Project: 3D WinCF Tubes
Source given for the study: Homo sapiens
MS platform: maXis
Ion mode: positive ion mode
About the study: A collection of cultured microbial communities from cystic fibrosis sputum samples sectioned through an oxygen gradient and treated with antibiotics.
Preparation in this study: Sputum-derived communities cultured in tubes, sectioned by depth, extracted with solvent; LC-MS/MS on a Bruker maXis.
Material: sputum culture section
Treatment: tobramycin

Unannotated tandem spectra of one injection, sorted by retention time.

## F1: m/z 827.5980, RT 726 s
> 50 %: 827.6002
15–50 %: 146.9854	247.1705	264.2671	307.0869	335.1576	527.3527	628.5980	770.5002	823.6558	824.5861	824.6472	825.5792
≤ 15 %: 153.0896	184.0724	189.9920	254.0717	263.2401	265.2893	267.1511	285.0967	287.1026	308.0880	309.0817	363.2266	401.2198	503.3401	635.5414	646.4752	646.6110	744.5349	761.4884	784.6183	796.4000	823.5355	823.6158

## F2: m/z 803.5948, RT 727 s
> 50 %: 801.5800
15–50 %: 146.9828	184.0724	264.2703	576.4973	602.5800	603.5842	799.5743	800.5764	803.5930
≤ 15 %: 177.1702	201.1609	206.0139	232.9179	266.2701	293.2142	317.2390	353.2520	393.1849	492.3641	505.3365	518.3612	520.3953	547.3872	577.5160	604.9661	605.4758	610.3672	615.4727	625.5457	633.4907	657.4352	747.4787	769.4677	784.6535	800.8931

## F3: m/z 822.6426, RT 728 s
> 50 %: 822.6458
15–50 %: 120.9623	133.0819	175.1329	184.0732	186.0749	228.0893	233.0274	367.2459	493.3841	818.5745	819.6487
≤ 15 %: 101.0611	159.9711	171.0979	226.1152	247.1954	251.2090	264.2704	279.2295	288.2220	289.0730	307.0792	431.3117	480.3790	505.3556	517.3440	519.3172	532.3448	543.4279	605.5303	628.5896	633.5684	639.5065	701.5478	789.6160

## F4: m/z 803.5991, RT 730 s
> 50 %: 801.5866	803.5964
15–50 %: 184.0732	264.2690	282.2803	319.2267	468.3789	602.6002	613.4858	614.4823	621.6033	713.4959	799.5807	800.5848
≤ 15 %: 104.8555	117.0892	185.0769	262.2520	265.2687	279.2157	291.1596	317.2792	347.2082	405.3286	473.2357	503.3477	504.3342	548.3945	561.3745	591.5937	603.5928	620.5903	713.5753	739.5767	798.8836	799.7379

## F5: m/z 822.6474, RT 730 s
> 50 %: 822.6445
15–50 %: 147.1136	158.1964	169.1097	184.0740	229.1931	239.2751	261.2195	307.2575	435.3693	493.3811	507.3789	651.8635	694.5436	819.6768
≤ 15 %: 144.0793	165.1265	226.9536	233.2375	277.2364	313.2737	452.3449	465.3998	509.4004	518.0465	571.4609	582.3853	588.3876	589.4846	601.5372	628.5787	636.4556	698.6884	763.5215	777.8475	818.6641

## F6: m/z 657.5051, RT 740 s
> 50 %: 657.5067
15–50 %: 317.2064
≤ 15 %: 87.0467	90.9701	115.0712	147.0816	168.0766	177.1173	198.1106	219.1006	238.1132	262.2477	269.0940	311.3045	318.2063	319.2223	341.1476	342.2941	352.2514	374.2345	375.2494	441.0100	457.7047	483.0267	501.2121	513.4487	542.5841	587.4935	613.8148	614.4551	616.0083	641.4828	654.5433	654.6247	655.4988	655.6169

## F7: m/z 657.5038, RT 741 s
> 50 %: 657.5053
≤ 15 %: 125.1318	126.1055	134.0859	145.0993	153.0942	172.1235	175.1569	177.1118	248.0176	265.2758	267.2025	277.1523	279.9857	317.2076	319.2230	320.2258	321.2380	339.2884	341.3179	360.3522	361.1942	363.3092	365.2745	373.2365	373.2494	381.2620	382.3340	456.4166	535.8076	537.5391	573.4700	597.9854	630.3688	655.5258	655.7181

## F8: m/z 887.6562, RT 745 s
> 50 %: 887.6551
15–50 %: 215.1319	227.9542	323.1010
≤ 15 %: 148.0767	200.1192	216.9230	237.1053	256.9505	271.0249	293.2178	307.0880	308.9383	359.2028	372.2954	537.3280	575.4816	601.4330	684.5817	733.5105	747.4773	755.4824	756.6083	760.4791	768.6855	804.0078	809.6285	823.6460	830.7294	845.6351	873.6509	883.6182	883.6949	884.6315	884.6788	885.6218

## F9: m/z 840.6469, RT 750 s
> 50 %: 279.0869	297.0991
15–50 %: 118.8616	127.1145	188.1005	235.1047	251.0955	261.1642	264.2684	270.8613	281.0909	298.1003	306.9778	336.1408	448.3629	651.4965	655.6989	697.4362	779.5045	780.5543	781.5861	838.5642
≤ 15 %: 131.9904	203.0205	203.1791	207.1008	290.1419	408.2421	409.2279	464.2479	472.3740	581.3763	614.4753	631.4883	655.4837	673.4500

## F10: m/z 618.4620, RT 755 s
> 50 %: 560.5043	561.5052
15–50 %: 103.0495	189.1663	262.2552	289.0096	327.2026
≤ 15 %: 80.9462	82.9401	169.0554	177.1153	204.1727	264.2614	281.0524	282.1833	283.0489	283.2629	287.1471	303.0556	338.2983	365.1888	371.1505	386.3029	389.3015	400.9819	403.2780	419.4081	491.3167	560.5746	562.5024	575.3068	577.4735	615.5848	616.5690	616.6473	618.4623

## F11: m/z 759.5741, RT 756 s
> 50 %: 184.0730
15–50 %: 759.5686
≤ 15 %: 109.0950	149.0476	185.0733	189.1194	250.2590	281.0477	441.3040	461.3258	487.3415	757.5588

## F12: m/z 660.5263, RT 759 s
> 50 %: 660.5291
15–50 %: 264.2696	347.2597
≤ 15 %: 118.0851	127.1036	158.0787	211.1911	223.0917	233.1736	241.0061	267.0021	273.2489	279.2256	308.3069	317.2010	321.2384	370.3426	377.2722	387.3505	404.2964	424.3852	475.2786	502.4828	509.6781	522.5759	533.4930	557.5419	564.3970	592.0380	616.5186	646.6205	657.5120	657.5922	657.6366	658.5028	658.5578

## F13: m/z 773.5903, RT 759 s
> 50 %: 184.0730
15–50 %: 95.0830	125.0012	185.0773	517.3462	575.4924	769.6047	770.6021	771.5751	771.7381	773.5891
≤ 15 %: 99.0786	115.0715	127.1081	132.0965	146.9736	161.1301	165.1034	191.0130	194.9982	233.0279	234.0304	239.0535	293.2049	320.2234	335.2083	337.2788	339.2934	461.4862	517.3869	562.5190	591.4240	641.5151	697.1911	703.5988	771.6790

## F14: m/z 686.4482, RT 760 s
> 50 %: 560.5013
15–50 %: 336.3594	561.5052
≤ 15 %: 97.0607	133.0807	144.0815	168.0565	205.0996	220.9590	240.0658	270.2439	280.2962	302.2081	329.3093	334.2046	370.3413	384.4023	385.3889	399.2162	449.4716	450.4499	484.4535	505.3814	545.3722	560.2440	560.5677	561.4021	562.4954	562.5292	587.5868	624.5504	666.6078	670.4833	670.6243	683.5522	684.6459

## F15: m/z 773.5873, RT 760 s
> 50 %: 773.5894
15–50 %: 184.0741	769.5842	771.5693
≤ 15 %: 89.0391	95.0810	115.1142	125.0012	147.0387	159.1001	175.1313	185.0764	195.0043	195.1036	197.9601	246.2279	248.9994	249.8471	295.1141	319.2151	337.2751	342.3246	479.3707	504.3792	517.3497	519.3544	532.1393	561.5858	613.4866	615.4922	629.4869	629.5530	659.6052	711.5356	769.5493	770.5701

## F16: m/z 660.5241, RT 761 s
> 50 %: 660.5257
15–50 %: 63.0524	95.0866	157.1599	160.1093	212.2434	251.2435	264.2712	282.2771	321.2669	547.4340	556.5458	574.6948	591.5071	603.0425	657.5046	658.4554	658.5276
≤ 15 %: 208.1250	295.1646	306.9777	311.2941	327.2052	360.1489	392.3538	478.3853	489.6993	495.4479	498.0176	534.3828	569.2845	604.5372	605.5494	626.5823	647.9590	658.5794

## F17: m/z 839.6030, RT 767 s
> 50 %: 279.0874	297.0984
15–50 %: 298.1021	373.2070	409.2204	770.6233	839.6021
≤ 15 %: 117.0852	164.1194	184.0716	185.0739	207.1025	207.9982	224.0822	236.0028	246.1501	251.0937	284.1509	290.1401	323.1421	336.1451	337.1521	484.9671	493.2586	509.4015	539.3583	578.4260	603.5392	648.3929	655.5022	656.4882	780.5476	783.6592	809.5625	836.5934	836.6606

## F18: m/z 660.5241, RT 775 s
> 50 %: 495.2663	551.3302	607.3929
15–50 %: 439.2050	496.2689	552.3365	591.4888	608.4025	660.5262
≤ 15 %: 90.9723	108.0860	117.0881	264.2614	265.2671	283.1757	289.1851	300.6998	319.2204	327.0878	351.2086	356.2221	356.6649	376.2611	377.2354	380.3130	383.1542	439.2663	440.2075	455.0901	469.4158	551.5312	607.5092	617.4319	626.5779	657.6870	658.5539

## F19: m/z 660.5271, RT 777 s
> 50 %: 495.2670	551.3303
15–50 %: 496.2702	607.3907
≤ 15 %: 375.2520	383.1379	439.2043	440.2524	494.3310	551.3947	552.3345	591.5012	608.3979	660.5277

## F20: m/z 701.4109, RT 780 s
> 50 %: 184.0725
15–50 %: 86.0943	607.3834	641.4993	701.4175
≤ 15 %: 125.0099	126.8660	132.1048	156.1897	163.1473	175.1364	177.1097	185.0746	200.1166	245.2243	286.2379	311.1719	332.2085	383.3853	434.2492	439.1985	464.3984	487.3144	551.3254	552.3107	561.5382	562.5043	573.3954	633.4779	635.5319	672.5587	693.4739	698.4244	698.6135	698.6661	699.4124

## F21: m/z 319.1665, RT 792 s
> 50 %: 213.1102	319.1661
15–50 %: 237.1102	278.1411
≤ 15 %: 107.0630	122.0797	149.0835	155.0881	158.0681	184.8860	199.1004	201.0902	202.1120	214.1132	215.0995	216.1036	219.1064	234.0964	234.1329	236.1026	238.1055	240.1203	247.1043	251.1203	253.0899	261.1070	261.1670	262.1094	263.1171	264.1156	277.1589	280.1576	299.1495	301.1367	304.1399	305.1654
